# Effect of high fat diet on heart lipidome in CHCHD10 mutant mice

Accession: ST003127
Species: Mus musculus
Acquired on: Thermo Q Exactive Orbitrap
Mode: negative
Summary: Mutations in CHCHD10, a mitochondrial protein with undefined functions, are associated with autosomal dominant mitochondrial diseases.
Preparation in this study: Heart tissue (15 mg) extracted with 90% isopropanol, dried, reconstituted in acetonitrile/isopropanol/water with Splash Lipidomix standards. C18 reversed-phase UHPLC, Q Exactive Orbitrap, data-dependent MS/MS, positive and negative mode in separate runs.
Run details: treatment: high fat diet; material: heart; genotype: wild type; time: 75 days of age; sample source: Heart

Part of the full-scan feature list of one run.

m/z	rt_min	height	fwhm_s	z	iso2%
702.217	6.89	5.3e4	8	1	-
521.262	6.91	6.3e5	8	1	3
572.259	6.91	4.7e5	8	1	6
552.368	6.91	3.9e5	10	1	5
873.575	6.91	3.7e5	7	1	12
895.557	6.91	2.6e5	7	1	13
534.261	6.91	2.3e5	8	1	-
579.292	6.91	2.1e5	8	1	-
556.243	6.91	1.8e5	8	1	-
566.242	6.91	1.7e5	8	1	-
640.247	6.91	1.6e5	8	1	-
494.243	6.91	1.5e5	8	1	39
589.251	6.91	1.4e5	8	1	-
588.233	6.91	1.2e5	8	-	-
634.230	6.91	1.1e5	8	1	-
970.579	6.91	7.1e4	6	1	-
656.220	6.91	6.6e4	8	-	-
536.208	6.91	6.6e4	7	1	44
624.230	6.91	6.0e4	10	1	-
948.596	6.91	6.0e4	6	1	-
708.234	6.91	5.8e4	10	-	-
963.545	6.91	5.5e4	7	1	-
596.283	6.93	8.7e4	8	1	-
537.235	6.93	6.8e4	10	1	-
647.280	6.93	5.4e4	10	1	-
283.265	6.99	7.3e4	12	1	-
547.299	7.01	2.1e5	10	-	-
625.314	7.01	8.4e4	8	1	-
549.296	7.01	8.0e4	8	1	-
511.321	7.01	7.6e4	6	1	-
899.591	7.01	5.2e4	7	1	-
466.294	7.05	4.3e5	8	1	5
646.376	7.05	1.6e5	8	1	-
547.278	7.07	3.3e5	10	1	-
598.275	7.07	2.8e5	10	1	8
560.277	7.07	1.5e5	10	1	-
925.608	7.07	1.2e5	7	1	16
582.259	7.07	1.2e5	10	1	-
592.258	7.07	1.1e5	10	1	-
438.301	7.07	9.3e4	7	1	-
947.589	7.07	9.3e4	7	1	-
520.259	7.07	9.2e4	8	-	-
546.261	7.07	8.7e4	10	-	-
615.266	7.07	8.2e4	10	1	-
660.246	7.07	6.2e4	7	1	-
614.249	7.07	5.7e4	8	-	-
666.263	7.09	1.2e5	8	1	-
271.228	7.15	6.2e5	9	1	2
624.334	7.15	9.2e4	9	1	-
339.216	7.15	7.9e4	9	1	-
636.351	7.17	1.9e5	10	1	-
585.353	7.17	1.2e5	9	1	-
704.339	7.17	6.9e4	10	1	-
558.335	7.17	5.4e4	10	1	31
573.315	7.19	6.5e4	9	-	-
601.337	7.19	6.1e4	10	1	-
550.318	7.22	1.1e5	9	1	-
464.317	7.22	7.2e4	9	1	-
594.379	7.26	1.8e5	10	1	7
626.349	7.32	1.7e5	10	1	8
516.392	7.32	8.7e4	10	1	-
327.291	7.32	8.4e4	12	1	-
488.315	7.32	5.4e4	10	-	-
542.407	7.38	5.5e4	13	-	-
642.363	7.40	8.0e4	13	-	-
576.333	7.40	6.4e4	10	-	-
353.306	7.40	5.2e4	11	-	-
756.309	7.42	1.4e5	16	-	-
643.310	7.42	7.6e4	6	-	-
365.231	7.44	2.8e5	8	1	-
382.221	7.44	1.9e5	7	-	-
654.345	7.44	1.4e5	16	-	-
639.359	7.44	9.7e4	7	-	-
834.534	7.44	7.9e4	5	-	-
1166.672	7.44	6.2e4	13	-	-
1175.686	7.46	2.2e5	9	-	-
682.342	7.46	2.0e5	14	-	-
1243.674	7.46	1.5e5	10	1	-
283.264	7.46	1.4e5	10	-	-
718.290	7.46	1.3e5	13	-	-
709.290	7.46	9.5e4	8	-	-
698.320	7.48	4.6e5	13	1	19
1227.701	7.48	4.2e5	12	1	27
1081.698	7.48	4.0e5	8	1	51
1143.696	7.48	3.5e5	9	1	-
612.352	7.48	3.4e5	9	1	-
1176.701	7.48	3.1e5	12	1	-
1003.673	7.48	2.0e5	9	1	-
1221.682	7.48	1.8e5	8	1	-
820.608	7.48	1.5e5	8	1	-
1211.684	7.48	1.3e5	10	1	-
1206.701	7.48	1.1e5	8	-	-
647.373	7.48	8.1e4	8	-	-
1233.654	7.48	5.0e4	10	-	-
713.284	7.50	3.6e5	9	1	-
667.376	7.50	3.5e5	9	1	-
612.388	7.50	1.9e5	9	1	-
755.297	7.50	1.6e5	8	-	-
709.441	7.50	1.5e5	10	-	-
568.711	7.50	1.4e5	8	-	-
